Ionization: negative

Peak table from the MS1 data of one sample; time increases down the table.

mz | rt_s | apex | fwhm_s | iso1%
787.042 | 139 | 4.8e1 | 5 | -
898.978 | 139 | 4.7e1 | 3 | -
555.986 | 139 | 3.3e1 | 9 | -
620.878 | 139 | 3.1e1 | 2 | -
168.893 | 139 | 2.2e1 | 4 | -
803.004 | 140 | 4.2e1 | 4 | -
522.913 | 140 | 3.5e1 | 4 | -
408.042 | 140 | 1.5e1 | 4 | -
248.846 | 140 | 5.5e1 | 5 | -
152.894 | 140 | 3.3e1 | 4 | -
442.967 | 141 | 5.1e1 | 3 | -
537.116 | 141 | 3.8e1 | 4 | -
226.880 | 141 | 1.4e1 | 4 | -
344.997 | 141 | 2.3e1 | 3 | -
565.041 | 142 | 1.2e1 | 4 | -
152.892 | 142 | 2.5e1 | 4 | -
370.032 | 142 | 1.3e1 | 4 | -
465.076 | 143 | 7.4e1 | 4 | -
414.012 | 143 | 1.9e1 | 2 | -
565.033 | 144 | 1.7e1 | 4 | -
650.017 | 144 | 2.2e1 | 3 | -
375.948 | 144 | 1.7e1 | 3 | -
119.047 | 145 | 2.7e1 | 2 | -
194.015 | 145 | 9.1e0 | 3 | -
536.090 | 146 | 3.6e1 | 4 | -
183.009 | 146 | 2.1e1 | 3 | -
116.925 | 146 | 1.5e1 | 9 | -
209.060 | 146 | 1.2e1 | 3 | -
565.046 | 146 | 1.9e1 | 7 | -
1011.285 | 146 | 1.3e1 | 4 | -
358.017 | 147 | 4.2e1 | 5 | -
625.078 | 147 | 1.2e1 | 5 | -
401.985 | 147 | 6.3e1 | 5 | -
304.077 | 147 | 4.4e1 | 4 | -
342.085 | 147 | 2.9e1 | 5 | -
113.023 | 147 | 2.0e1 | 5 | -
714.071 | 147 | 1.4e1 | 3 | -
345.898 | 147 | 7.1e0 | 4 | -
195.041 | 147 | 7.1e0 | 4 | -
799.986 | 147 | 7.1e0 | 4 | -
161.045 | 148 | 5.0e1 | 4 | -
101.021 | 148 | 2.3e1 | 3 | -
152.892 | 148 | 1.6e1 | 4 | -
1010.278 | 148 | 1.0e1 | 3 | -
183.013 | 148 | 1.7e1 | 6 | -
385.975 | 148 | 6.1e0 | 5 | -
141.013 | 149 | 8.1e0 | 3 | -
620.024 | 149 | 1.8e1 | 4 | -
335.133 | 150 | 2.7e1 | 3 | -
426.957 | 150 | 6.1e0 | 5 | -
466.043 | 150 | 2.0e1 | 4 | -
451.066 | 150 | 1.1e1 | 4 | -
450.052 | 151 | 5.2e1 | 4 | -
431.998 | 152 | 6.7e1 | 3 | -
504.085 | 153 | 5.2e1 | 5 | -
103.918 | 153 | 8.1e0 | 8 | -
341.089 | 153 | 4.2e1 | 5 | -
376.044 | 153 | 1.3e1 | 7 | -
341.097 | 154 | 4.1e1 | 4 | -
495.036 | 154 | 3.1e1 | 5 | -
534.093 | 154 | 7.1e1 | 3 | -
493.017 | 154 | 6.4e1 | 5 | -
147.044 | 154 | 6.4e1 | 3 | -
611.136 | 154 | 2.5e1 | 6 | -
536.099 | 154 | 2.4e1 | 3 | -
535.070 | 154 | 2.1e1 | 9 | -
306.080 | 154 | 1.9e1 | 3 | -
482.027 | 154 | 1.2e1 | 4 | -
363.164 | 154 | 7.1e0 | 9 | -
534.086 | 155 | 6.0e1 | 5 | -
511.028 | 155 | 2.7e1 | 5 | -
462.032 | 155 | 2.7e1 | 5 | -
497.041 | 155 | 1.5e1 | 4 | -
1093.311 | 155 | 1.1e1 | 6 | -
461.030 | 155 | 5.3e1 | 7 | -
495.025 | 155 | 4.6e1 | 4 | -
1094.336 | 155 | 7.1e0 | 4 | -
306.074 | 156 | 1.5e1 | 3 | -
625.087 | 156 | 2.8e1 | 4 | 29
931.240 | 157 | 9.1e0 | 6 | -
114.055 | 158 | 3.9e1 | 3 | -
167.034 | 159 | 4.0e1 | 2 | -
156.064 | 159 | 2.7e1 | 4 | -
102.947 | 159 | 1.0e1 | 13 | -
152.013 | 159 | 1.3e1 | 3 | -
306.072 | 160 | 1.4e1 | 3 | -
392.006 | 160 | 3.0e1 | 4 | -
472.972 | 160 | 2.5e1 | 4 | -
153.013 | 160 | 8.6e0 | 4 | -
134.865 | 161 | 9.6e0 | 4 | -
113.021 | 161 | 9.1e0 | 3 | -
1269.416 | 161 | 9.1e0 | 3 | -
113.026 | 161 | 9.1e0 | 6 | -
358.028 | 162 | 3.3e1 | 6 | -
889.230 | 162 | 2.5e1 | 4 | -
152.900 | 162 | 1.5e1 | 6 | -
657.222 | 162 | 1.2e1 | 4 | -
309.123 | 163 | 1.1e1 | 5 | -
432.109 | 164 | 1.3e1 | 4 | -
484.148 | 164 | 2.0e1 | 4 | -
101.943 | 164 | 6.1e0 | 4 | -
279.953 | 165 | 6.5e1 | 4 | -
419.014 | 165 | 5.7e1 | 4 | -
768.146 | 165 | 2.0e1 | 5 | -
1049.259 | 165 | 1.7e1 | 3 | -
403.063 | 165 | 1.0e1 | 4 | -
418.009 | 166 | 4.9e1 | 4 | -
182.046 | 166 | 2.4e1 | 4 | -
508.086 | 166 | 1.7e1 | 4 | -
280.959 | 166 | 2.4e1 | 4 | -
722.213 | 167 | 2.1e1 | 4 | -
313.092 | 167 | 1.5e1 | 3 | -
339.114 | 168 | 3.2e1 | 3 | -
103.916 | 168 | 1.0e1 | 6 | -
161.077 | 169 | 2.4e1 | 4 | -
102.946 | 169 | 1.3e1 | 7 | -
404.000 | 169 | 7.3e1 | 4 | -
116.926 | 169 | 2.1e1 | 22 | -
206.979 | 169 | 7.1e0 | 4 | -
555.169 | 170 | 5.3e1 | 4 | -
375.047 | 170 | 2.3e1 | 5 | -
554.165 | 170 | 1.2e1 | 4 | -
134.860 | 170 | 1.1e1 | 5 | -
306.074 | 171 | 1.1e1 | 6 | -
359.094 | 171 | 5.0e1 | 3 | -
152.897 | 171 | 1.5e1 | 4 | -
170.833 | 171 | 6.1e0 | 4 | -
577.997 | 172 | 2.5e1 | 4 | -
520.043 | 172 | 2.1e1 | 3 | -
226.879 | 172 | 9.6e0 | 4 | -
162.887 | 172 | 6.1e0 | 4 | -
611.145 | 173 | 1.3e1 | 4 | -
113.021 | 173 | 6.1e0 | 3 | -
367.005 | 173 | 6.1e0 | 3 | -
373.050 | 174 | 3.9e1 | 3 | -
932.243 | 174 | 1.6e1 | 3 | -
134.869 | 174 | 7.1e0 | 6 | -
931.255 | 174 | 3.2e1 | 2 | -
229.016 | 174 | 8.1e0 | 4 | -
593.169 | 175 | 6.7e1 | 3 | -
102.949 | 176 | 1.6e1 | 16 | -
547.158 | 176 | 1.3e1 | 4 | -
103.914 | 176 | 9.1e0 | 8 | -
570.083 | 177 | 8.1e0 | 4 | -
162.983 | 177 | 6.1e0 | 6 | -
568.190 | 177 | 2.9e1 | 4 | -
1013.233 | 177 | 2.8e1 | 3 | -
116.929 | 177 | 2.6e1 | 10 | -
890.213 | 177 | 2.2e1 | 5 | -
568.074 | 177 | 2.0e1 | 2 | -
731.213 | 177 | 8.1e0 | 3 | -
601.893 | 177 | 7.1e0 | 4 | -
152.899 | 178 | 1.4e1 | 6 | -
552.981 | 178 | 1.2e1 | 3 | -
472.143 | 179 | 3.7e1 | 3 | -
274.985 | 179 | 1.6e1 | 4 | -
428.013 | 179 | 1.1e1 | 3 | -
630.033 | 179 | 9.1e0 | 3 | -
373.039 | 180 | 3.4e1 | 6 | -
183.015 | 180 | 1.6e1 | 5 | -
625.093 | 181 | 7.3e1 | 2 | -
833.303 | 181 | 1.2e1 | 5 | -
172.831 | 182 | 7.7e0 | 7 | -
565.045 | 183 | 1.1e1 | 4 | -
206.975 | 183 | 7.1e0 | 4 | -
385.117 | 183 | 2.2e1 | 5 | -
223.059 | 183 | 1.3e1 | 4 | -
134.870 | 184 | 1.1e1 | 4 | -
306.077 | 185 | 2.7e1 | 6 | -
103.924 | 185 | 1.2e1 | 4 | -
161.047 | 186 | 9.1e0 | 3 | -
470.950 | 187 | 6.1e0 | 5 | -
259.010 | 187 | 2.3e1 | 3 | -
462.015 | 187 | 2.2e1 | 3 | -
393.001 | 187 | 1.5e1 | 3 | -
345.906 | 187 | 1.5e1 | 3 | -
173.871 | 187 | 7.1e0 | 7 | -
534.959 | 188 | 2.0e1 | 3 | -
358.029 | 189 | 1.3e1 | 5 | -
797.098 | 189 | 6.8e1 | 3 | -
458.040 | 189 | 3.0e1 | 3 | -
101.022 | 190 | 5.0e1 | 4 | -
474.020 | 190 | 3.4e1 | 3 | -
754.094 | 190 | 2.6e1 | 2 | -
113.023 | 190 | 2.1e1 | 4 | -
394.055 | 190 | 6.7e0 | 4 | -
494.075 | 191 | 3.1e1 | 4 | -
1473.503 | 192 | 4.3e1 | 4 | -
359.098 | 192 | 1.8e1 | 4 | -
382.962 | 192 | 5.1e1 | 4 | -
411.922 | 192 | 3.6e1 | 3 | -
409.924 | 193 | 4.9e1 | 3 | -
108.020 | 193 | 4.9e1 | 4 | -
385.111 | 193 | 4.6e1 | 5 | -
109.029 | 193 | 4.5e1 | 4 | -
373.038 | 193 | 4.1e1 | 5 | -
374.953 | 193 | 2.2e1 | 3 | -
337.972 | 193 | 1.8e1 | 3 | -
151.037 | 193 | 1.0e1 | 4 | -
484.143 | 193 | 3.3e1 | 3 | -
135.043 | 194 | 3.7e1 | 3 | -
571.117 | 194 | 1.7e1 | 3 | -
142.066 | 194 | 9.1e0 | 4 | -
102.948 | 195 | 1.4e1 | 5 | -
482.040 | 196 | 1.7e1 | 3 | -
305.154 | 196 | 1.6e1 | 2 | -
475.142 | 196 | 5.1e1 | 3 | -
528.031 | 196 | 1.5e1 | 4 | -
183.017 | 197 | 2.0e1 | 4 | -
486.037 | 197 | 7.1e1 | 3 | -
116.926 | 197 | 1.9e1 | 7 | -
259.012 | 197 | 7.1e0 | 2 | -
713.219 | 198 | 5.4e1 | 2 | -
766.137 | 198 | 5.2e1 | 4 | -
749.187 | 198 | 3.3e1 | 3 | -
137.008 | 198 | 5.0e1 | 9 | -
356.047 | 198 | 2.5e1 | 3 | -
306.075 | 199 | 1.5e1 | 6 | -
102.946 | 199 | 1.4e1 | 3 | -
451.123 | 199 | 4.7e1 | 3 | -
611.142 | 199 | 1.0e1 | 5 | -
1793.613 | 200 | 2.1e1 | 3 | 100
206.970 | 200 | 7.1e0 | 4 | -
549.250 | 201 | 5.0e1 | 3 | -
172.830 | 201 | 7.1e0 | 6 | -
986.226 | 202 | 4.6e1 | 3 | -
248.846 | 203 | 6.9e1 | 3 | -
1487.196 | 203 | 6.3e1 | 4 | -
987.210 | 203 | 5.2e1 | 3 | -
642.971 | 203 | 4.8e1 | 3 | -
997.061 | 203 | 3.8e1 | 3 | -
966.135 | 203 | 2.8e1 | 3 | -
430.099 | 203 | 6.8e1 | 4 | -
477.037 | 203 | 6.2e1 | 2 | -
1091.035 | 203 | 5.5e1 | 3 | 85
935.075 | 203 | 5.3e1 | 3 | -
990.058 | 203 | 2.6e1 | 3 | -
453.043 | 203 | 2.4e1 | 3 | -
1396.090 | 204 | 7.4e1 | 3 | -
445.033 | 204 | 6.9e1 | 5 | -
205.041 | 204 | 5.5e1 | 3 | -
448.562 | 204 | 3.8e1 | 3 | -
448.392 | 204 | 2.7e1 | 4 | -
913.114 | 204 | 2.5e1 | 3 | -
1391.197 | 204 | 1.8e1 | 3 | -
227.019 | 204 | 1.8e1 | 4 | -
543.980 | 204 | 1.6e1 | 3 | -
367.097 | 204 | 1.6e1 | 3 | -
445.036 | 204 | 7.2e1 | 4 | -
813.134 | 204 | 5.1e1 | 3 | 41
345.913 | 204 | 3.9e1 | 4 | -
609.105 | 204 | 3.7e1 | 3 | -
195.029 | 204 | 3.0e1 | 5 | -
858.109 | 204 | 2.3e1 | 4 | -
922.080 | 204 | 2.2e1 | 4 | -
1048.982 | 204 | 1.9e1 | 3 | -
568.974 | 204 | 1.4e1 | 4 | -
247.836 | 205 | 3.1e1 | 4 | -
489.016 | 205 | 2.3e1 | 4 | -
911.085 | 205 | 2.0e1 | 5 | -
116.929 | 205 | 1.9e1 | 7 | -
226.870 | 205 | 1.5e1 | 5 | -
599.938 | 205 | 1.0e1 | 2 | -
152.895 | 205 | 3.1e1 | 7 | -
1161.301 | 206 | 4.0e1 | 4 | -
417.104 | 206 | 3.8e1 | 3 | -
517.007 | 206 | 2.0e1 | 4 | -
886.078 | 207 | 3.1e1 | 4 | -
485.021 | 207 | 3.0e1 | 3 | -
535.976 | 207 | 2.7e1 | 3 | -
168.833 | 207 | 8.1e0 | 3 | -
784.140 | 208 | 5.3e1 | 6 | 54
399.092 | 208 | 9.1e0 | 4 | -
1056.342 | 208 | 8.1e0 | 5 | -
103.919 | 210 | 9.1e0 | 7 | -
372.038 | 210 | 6.8e1 | 13 | -
229.017 | 210 | 1.1e1 | 3 | -
146.941 | 210 | 1.0e1 | 4 | -
168.843 | 210 | 9.1e0 | 7 | -
115.921 | 210 | 8.1e0 | 3 | -
466.042 | 210 | 7.1e0 | 5 | -
183.009 | 211 | 1.5e1 | 6 | -
161.039 | 211 | 1.1e1 | 5 | -
116.929 | 211 | 2.4e1 | 4 | -
530.027 | 212 | 1.0e1 | 4 | -
429.136 | 212 | 3.8e1 | 2 | -
1216.404 | 212 | 2.3e1 | 5 | 109
137.006 | 213 | 5.4e1 | 4 | -
247.065 | 213 | 4.8e1 | 5 | -
293.123 | 214 | 4.1e1 | 4 | -
479.032 | 214 | 1.8e1 | 3 | -
135.044 | 214 | 1.7e1 | 7 | -
549.145 | 214 | 9.1e0 | 3 | -
118.993 | 215 | 6.1e0 | 11 | -
624.194 | 215 | 1.5e1 | 3 | -
523.053 | 215 | 1.3e1 | 4 | -
146.936 | 215 | 8.1e0 | 6 | -
1216.426 | 216 | 2.5e1 | 7 | -
1376.957 | 216 | 2.1e1 | 4 | -
103.924 | 216 | 9.1e0 | 8 | -
168.837 | 216 | 8.1e0 | 7 | -
855.161 | 216 | 7.6e0 | 4 | -
612.111 | 216 | 7.1e0 | 5 | -
175.058 | 216 | 3.9e1 | 4 | -
1377.454 | 216 | 1.7e1 | 5 | -
731.302 | 216 | 1.4e1 | 4 | -
115.040 | 216 | 7.1e0 | 3 | -
351.116 | 217 | 1.4e1 | 3 | -
170.833 | 217 | 1.3e1 | 5 | -
151.033 | 217 | 7.1e0 | 4 | -
281.069 | 217 | 6.4e0 | 3 | -
784.155 | 217 | 3.9e1 | 4 | -
463.043 | 218 | 6.4e1 | 3 | -
1377.475 | 218 | 1.2e1 | 5 | -
1295.417 | 218 | 9.1e0 | 5 | -
449.041 | 218 | 3.4e1 | 4 | -
162.985 | 219 | 1.3e1 | 4 | -
372.042 | 219 | 6.0e1 | 8 | -
183.017 | 219 | 2.0e1 | 6 | -
1537.510 | 219 | 1.6e1 | 5 | -
1288.939 | 220 | 1.0e1 | 6 | -
807.215 | 220 | 6.1e0 | 5 | -
581.175 | 221 | 5.1e1 | 2 | -
492.096 | 221 | 4.3e1 | 5 | -
403.184 | 221 | 2.0e1 | 4 | -
554.015 | 221 | 9.1e0 | 4 | -
729.248 | 222 | 1.7e1 | 3 | -
190.050 | 222 | 1.8e1 | 4 | -
172.097 | 223 | 3.0e1 | 4 | -
146.055 | 223 | 7.1e0 | 4 | -
102.946 | 223 | 1.4e1 | 8 | -
591.252 | 224 | 2.4e1 | 4 | -
933.246 | 224 | 1.1e1 | 4 | -
501.119 | 224 | 6.2e1 | 3 | -
774.197 | 224 | 3.4e1 | 4 | -
841.134 | 224 | 3.4e1 | 5 | -
555.036 | 224 | 2.5e1 | 4 | -
860.087 | 224 | 1.7e1 | 4 | -
175.059 | 224 | 1.2e1 | 5 | -
206.976 | 224 | 1.1e1 | 3 | -
802.205 | 225 | 5.0e1 | 2 | -
793.127 | 225 | 4.3e1 | 4 | -
824.121 | 225 | 4.2e1 | 3 | -
593.147 | 225 | 3.9e1 | 3 | -
825.098 | 225 | 3.0e1 | 4 | -
775.187 | 225 | 6.8e1 | 4 | -
792.102 | 225 | 6.0e1 | 4 | -
866.082 | 225 | 1.2e1 | 4 | -
161.045 | 226 | 2.7e1 | 3 | -
400.070 | 226 | 6.2e1 | 4 | -
137.006 | 226 | 4.1e1 | 5 | -
594.145 | 226 | 2.9e1 | 4 | -
517.162 | 227 | 1.5e1 | 3 | -
466.086 | 228 | 3.8e1 | 4 | -
455.100 | 229 | 2.7e1 | 6 | -
396.165 | 230 | 4.1e1 | 3 | -
812.295 | 230 | 3.8e1 | 5 | -
1195.311 | 230 | 3.4e1 | 4 | -
898.100 | 230 | 2.9e1 | 2 | -
733.282 | 230 | 2.1e1 | 4 | -
251.094 | 230 | 1.5e1 | 2 | -
969.064 | 230 | 1.3e1 | 4 | -
372.041 | 230 | 6.4e1 | 9 | -
237.074 | 230 | 4.8e1 | 3 | -
881.160 | 230 | 4.5e1 | 6 | -
787.220 | 230 | 2.5e1 | 4 | -
113.023 | 230 | 2.5e1 | 2 | -
794.205 | 230 | 2.5e1 | 3 | -
510.959 | 230 | 1.5e1 | 5 | -
548.046 | 230 | 1.2e1 | 4 | -
793.211 | 231 | 7.2e1 | 3 | -
841.184 | 231 | 6.9e1 | 3 | 42
207.053 | 231 | 6.6e1 | 4 | -
822.145 | 231 | 6.6e1 | 4 | -
116.928 | 231 | 5.4e1 | 5 | -
485.041 | 231 | 5.2e1 | 5 | -
511.974 | 231 | 5.1e1 | 6 | -
937.302 | 231 | 5.0e1 | 3 | -
533.031 | 231 | 5.0e1 | 4 | -
528.035 | 231 | 4.3e1 | 5 | -
880.164 | 231 | 3.1e1 | 4 | -
355.096 | 231 | 2.2e1 | 5 | -
838.131 | 231 | 1.8e1 | 4 | -
249.069 | 231 | 1.6e1 | 5 | -
509.977 | 231 | 6.5e1 | 5 | -
526.037 | 231 | 5.9e1 | 4 | -
193.047 | 231 | 3.1e1 | 6 | -
134.862 | 231 | 1.5e1 | 3 | -
172.829 | 231 | 1.3e1 | 5 | -
170.833 | 231 | 1.1e1 | 5 | -
528.026 | 232 | 5.1e1 | 4 | -
492.093 | 232 | 3.6e1 | 6 | -
486.043 | 232 | 3.1e1 | 4 | -
183.016 | 232 | 1.7e1 | 6 | -
716.105 | 233 | 7.3e1 | 2 | -
537.182 | 233 | 2.0e1 | 4 | -
762.046 | 234 | 5.6e1 | 2 | -
332.008 | 234 | 2.1e1 | 3 | -
944.170 | 235 | 5.4e1 | 3 | -
290.985 | 235 | 2.8e1 | 3 | -
